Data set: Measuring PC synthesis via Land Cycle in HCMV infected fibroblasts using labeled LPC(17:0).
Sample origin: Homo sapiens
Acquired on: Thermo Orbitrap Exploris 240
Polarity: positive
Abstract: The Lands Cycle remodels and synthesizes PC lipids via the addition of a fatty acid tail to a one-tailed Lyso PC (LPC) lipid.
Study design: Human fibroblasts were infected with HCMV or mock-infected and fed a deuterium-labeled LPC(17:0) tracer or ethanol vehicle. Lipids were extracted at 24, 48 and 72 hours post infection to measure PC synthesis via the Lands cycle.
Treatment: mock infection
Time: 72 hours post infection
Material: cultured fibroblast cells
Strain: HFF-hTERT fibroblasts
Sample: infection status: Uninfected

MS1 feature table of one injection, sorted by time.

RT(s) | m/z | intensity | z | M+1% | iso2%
341 | 419.2427 | 7.7e4 | - | - | -
341 | 533.2368 | 1.6e5 | - | - | -
341 | 568.4568 | 1.5e5 | - | - | -
341 | 472.4168 | 1.4e5 | - | - | -
341 | 423.2676 | 1.2e5 | - | - | -
341 | 448.2690 | 9.6e4 | - | - | -
341 | 313.0191 | 9.6e4 | - | - | -
342 | 723.5360 | 1.5e5 | - | - | -
342 | 472.2856 | 1.4e5 | - | - | -
343 | 383.3309 | 8.4e4 | - | - | -
343 | 816.6400 | 7.7e4 | - | - | -
343 | 467.3369 | 2.1e5 | - | - | -
343 | 507.3292 | 1.3e5 | - | - | -
343 | 719.6302 | 9.1e4 | 1 | 57 | -
344 | 298.3104 | 5.1e5 | 1 | 33 | -
344 | 722.5330 | 4.7e5 | - | - | -
344 | 825.6773 | 3.3e5 | 1 | 47 | -
344 | 586.4681 | 1.1e5 | - | - | -
344 | 468.4046 | 9.0e4 | - | - | -
344 | 604.4333 | 7.0e4 | - | - | -
344 | 772.6149 | 6.3e4 | - | - | -
344 | 249.1849 | 6.3e4 | - | - | -
344 | 327.2274 | 5.4e4 | - | - | -
344 | 486.4154 | 2.3e5 | 1 | 21 | -
344 | 1125.6892 | 1.8e5 | 1 | 48 | 18
344 | 288.9219 | 1.2e5 | - | - | -
344 | 1147.6714 | 7.6e4 | - | - | -
344 | 258.2700 | 6.2e4 | - | - | -
345 | 407.2770 | 1.3e5 | - | - | -
345 | 622.4441 | 1.1e5 | 1 | 40 | -
345 | 385.2949 | 1.0e5 | - | - | -
345 | 278.2454 | 8.8e4 | - | - | -
346 | 437.4102 | 7.4e4 | - | - | -
346 | 363.1569 | 5.4e4 | - | - | -
346 | 728.5889 | 5.3e4 | - | - | -
346 | 883.7190 | 2.0e5 | 1 | 56 | 19
346 | 331.3207 | 1.3e5 | 1 | 24 | -
346 | 419.3731 | 5.3e4 | - | - | -
347 | 423.3233 | 3.9e5 | 1 | 26 | -
347 | 441.3548 | 1.3e5 | 1 | 31 | -
347 | 494.3607 | 7.0e4 | 1 | 47 | -
348 | 394.3465 | 1.1e5 | 1 | 38 | -
348 | 706.5022 | 1.1e5 | - | - | -
348 | 770.5320 | 1.0e5 | 1 | 70 | -
348 | 397.2918 | 5.4e4 | - | - | -
349 | 240.2686 | 4.2e5 | 1 | 21 | -
349 | 732.5176 | 8.3e4 | - | - | -
349 | 311.2945 | 7.9e4 | - | - | -
349 | 820.6055 | 7.8e4 | 1 | 41 | -
349 | 502.4615 | 6.9e4 | - | - | -
349 | 684.5622 | 5.8e4 | 1 | 37 | -
349 | 273.0910 | 5.7e4 | - | - | -
349 | 358.3680 | 5.5e4 | - | - | -
349 | 648.4600 | 2.8e5 | 1 | 38 | -
349 | 480.4410 | 2.4e5 | 1 | 39 | -
349 | 596.5252 | 1.9e5 | 1 | 44 | -
349 | 674.5048 | 1.0e5 | - | - | -
349 | 336.3262 | 8.3e4 | 1 | 31 | -
349 | 1151.7051 | 7.9e4 | 1 | 44 | -
349 | 426.4307 | 6.0e4 | - | - | -
350 | 746.5333 | 3.3e5 | - | - | -
350 | 417.2743 | 2.9e5 | 1 | 20 | 28
350 | 325.3101 | 2.2e5 | 1 | 18 | -
350 | 578.5143 | 1.9e5 | 1 | 38 | -
350 | 496.4120 | 1.4e5 | 1 | 40 | -
350 | 618.5072 | 1.4e5 | 1 | 38 | -
350 | 941.7609 | 1.2e5 | 1 | 58 | -
350 | 342.3368 | 1.2e5 | - | - | -
350 | 697.6457 | 8.8e4 | 1 | 44 | -
350 | 599.5720 | 8.8e4 | 1 | 36 | -
350 | 307.2996 | 5.4e4 | - | - | -
350 | 550.3527 | 5.2e4 | - | - | -
351 | 383.3157 | 1.3e5 | 1 | 26 | -
351 | 758.5329 | 1.1e5 | 1 | 39 | -
351 | 395.3133 | 9.2e4 | - | - | -
351 | 412.3190 | 7.2e4 | - | - | -
351 | 423.3082 | 5.4e4 | - | - | -
352 | 630.4494 | 7.7e4 | 1 | 43 | -
352 | 562.4103 | 6.4e4 | - | - | -
352 | 1139.7057 | 6.2e4 | 1 | 63 | -
352 | 500.4057 | 5.8e4 | 2 | 48 | -
353 | 722.5332 | 4.7e5 | - | - | -
353 | 503.3343 | 2.1e5 | 1 | 27 | -
353 | 736.5489 | 1.2e5 | 1 | 59 | -
353 | 582.4729 | 1.2e5 | 1 | 36 | -
353 | 741.4679 | 1.2e5 | 1 | 54 | -
353 | 495.3832 | 8.5e4 | - | - | -
353 | 736.5129 | 8.1e4 | - | - | -
353 | 524.4672 | 7.6e4 | - | - | -
353 | 525.3164 | 6.8e4 | - | - | -
353 | 763.4505 | 5.3e4 | - | - | -
353 | 708.8832 | 6.6e4 | - | - | -
353 | 564.4602 | 6.2e4 | - | - | -
353 | 1395.7811 | 5.7e4 | - | - | -
353 | 381.2789 | 5.4e4 | - | - | -
354 | 481.3521 | 2.3e5 | 1 | 28 | -
354 | 422.3265 | 6.1e4 | - | - | -
355 | 298.3104 | 6.2e5 | 1 | 23 | -
355 | 464.3733 | 5.2e5 | 1 | 33 | -
355 | 723.5368 | 2.4e5 | 1 | 23 | -
355 | 490.3892 | 1.7e5 | 1 | 39 | -
355 | 1372.7939 | 1.2e5 | 1 | 67 | -
355 | 436.3253 | 1.2e5 | 1 | 38 | -
355 | 674.4757 | 5.8e5 | - | - | -
355 | 798.5888 | 3.7e5 | 1 | 52 | -
355 | 1191.6969 | 3.5e5 | 1 | 84 | 24
355 | 772.5485 | 2.4e5 | - | - | -
355 | 261.1485 | 2.0e5 | - | - | -
355 | 521.3447 | 1.3e5 | - | - | -
355 | 443.2898 | 1.2e5 | - | - | -
355 | 438.3344 | 1.0e5 | 1 | 40 | 29
355 | 600.4835 | 7.1e4 | - | - | -
355 | 474.3789 | 6.6e4 | - | - | -
355 | 445.2865 | 6.3e4 | - | - | -
355 | 833.5677 | 6.3e4 | - | - | -
355 | 543.2236 | 6.1e4 | - | - | -
355 | 326.3416 | 5.8e4 | - | - | -
355 | 737.6243 | 5.7e4 | - | - | -
355 | 828.5371 | 5.2e4 | - | - | -
356 | 429.2402 | 3.0e5 | 1 | 23 | -
356 | 1213.6789 | 1.0e5 | 1 | 95 | -
356 | 750.5984 | 8.1e4 | - | - | -
356 | 807.5544 | 7.5e4 | - | - | -
356 | 601.4254 | 7.2e4 | - | - | -
356 | 267.2875 | 5.9e4 | - | - | -
356 | 764.5440 | 5.4e4 | - | - | -
356 | 420.2187 | 5.4e4 | - | - | -
356 | 435.3218 | 3.5e5 | - | - | -
356 | 763.5677 | 1.5e5 | - | - | -
356 | 495.4141 | 9.2e4 | - | - | -
356 | 550.2173 | 7.0e4 | - | - | -
356 | 522.4283 | 6.4e4 | - | - | -
356 | 783.5744 | 5.3e4 | - | - | -
356 | 402.3574 | 5.1e4 | - | - | -
357 | 1356.8000 | 5.4e5 | 1 | 70 | 35
357 | 1373.8261 | 3.0e5 | 1 | 75 | 32
357 | 472.4361 | 2.8e5 | 1 | 36 | -
357 | 700.8855 | 2.6e5 | 2 | 96 | -
357 | 675.4792 | 2.5e5 | 1 | 25 | -
357 | 476.3944 | 2.2e5 | 1 | 33 | -
357 | 711.8763 | 1.6e5 | 2 | 96 | -
357 | 504.4620 | 1.6e5 | - | - | -
357 | 400.1812 | 1.5e5 | - | - | -
357 | 259.1904 | 1.0e5 | - | - | -
357 | 383.3309 | 8.0e4 | - | - | -
357 | 560.4889 | 7.3e4 | - | - | -
357 | 458.4206 | 7.1e4 | - | - | -
357 | 423.3239 | 6.6e4 | - | - | -
357 | 819.5936 | 5.8e4 | - | - | -
357 | 420.3685 | 5.5e4 | - | - | -
357 | 680.5227 | 5.5e4 | - | - | -
357 | 521.4562 | 5.4e4 | - | - | -
357 | 789.5829 | 5.1e4 | - | - | -
358 | 1378.7823 | 4.2e5 | 1 | 83 | 36
358 | 367.3183 | 3.1e5 | 1 | 28 | -
358 | 401.3416 | 2.3e5 | 1 | 32 | -
358 | 345.3364 | 1.8e5 | - | - | -
358 | 425.3240 | 1.3e5 | - | - | -
358 | 815.4838 | 9.1e4 | 1 | 60 | -
358 | 508.1884 | 8.3e4 | - | - | -
358 | 697.8773 | 7.6e4 | - | - | -
358 | 819.5597 | 7.4e4 | - | - | -
358 | 580.4333 | 6.4e4 | - | - | -
358 | 414.4306 | 6.0e4 | - | - | -
358 | 365.3029 | 5.4e4 | - | - | -
358 | 502.4614 | 5.4e4 | - | - | -
358 | 571.3968 | 3.0e5 | 1 | 38 | -
358 | 762.5640 | 2.9e5 | - | - | -
358 | 810.5279 | 1.3e5 | 1 | 63 | -
358 | 814.6034 | 8.8e4 | - | - | -
358 | 716.5293 | 7.0e4 | - | - | -
358 | 564.4022 | 6.8e4 | - | - | -
359 | 266.2842 | 3.1e5 | - | - | -
359 | 647.5121 | 1.7e5 | 1 | 52 | -
359 | 369.3516 | 1.4e5 | - | - | -
359 | 494.4566 | 1.1e5 | - | - | -
359 | 776.2324 | 1.0e5 | 1 | 73 | 79
359 | 566.4414 | 1.0e5 | 1 | 34 | -
359 | 815.6042 | 8.0e4 | - | - | -
359 | 370.3549 | 6.4e4 | - | - | -
359 | 840.6412 | 6.4e4 | - | - | -
360 | 795.6675 | 1.3e5 | 1 | 56 | -
360 | 542.4264 | 7.9e4 | - | - | -
360 | 610.3362 | 7.6e4 | 2 | 89 | -
360 | 1259.6563 | 6.9e4 | - | - | -
360 | 691.4764 | 6.7e4 | - | - | -
360 | 1197.6833 | 4.9e5 | 1 | 77 | 32
360 | 606.4491 | 4.0e5 | 1 | 34 | -
360 | 1191.6645 | 1.9e5 | 1 | 74 | -
360 | 599.3456 | 1.9e5 | 2 | 67 | -
360 | 762.5295 | 1.6e5 | 1 | 52 | -
360 | 767.4835 | 1.3e5 | 1 | 58 | -
360 | 603.4407 | 1.2e5 | 1 | 52 | -
360 | 662.4757 | 1.2e5 | 1 | 59 | -
360 | 607.3282 | 1.1e5 | 2 | 61 | -
360 | 700.5723 | 9.8e4 | - | - | -
360 | 596.3375 | 8.5e4 | - | - | -
360 | 1186.6940 | 6.3e4 | 2 | 102 | -
360 | 789.4648 | 5.3e4 | - | - | -
361 | 1179.7166 | 1.6e5 | 1 | 49 | -
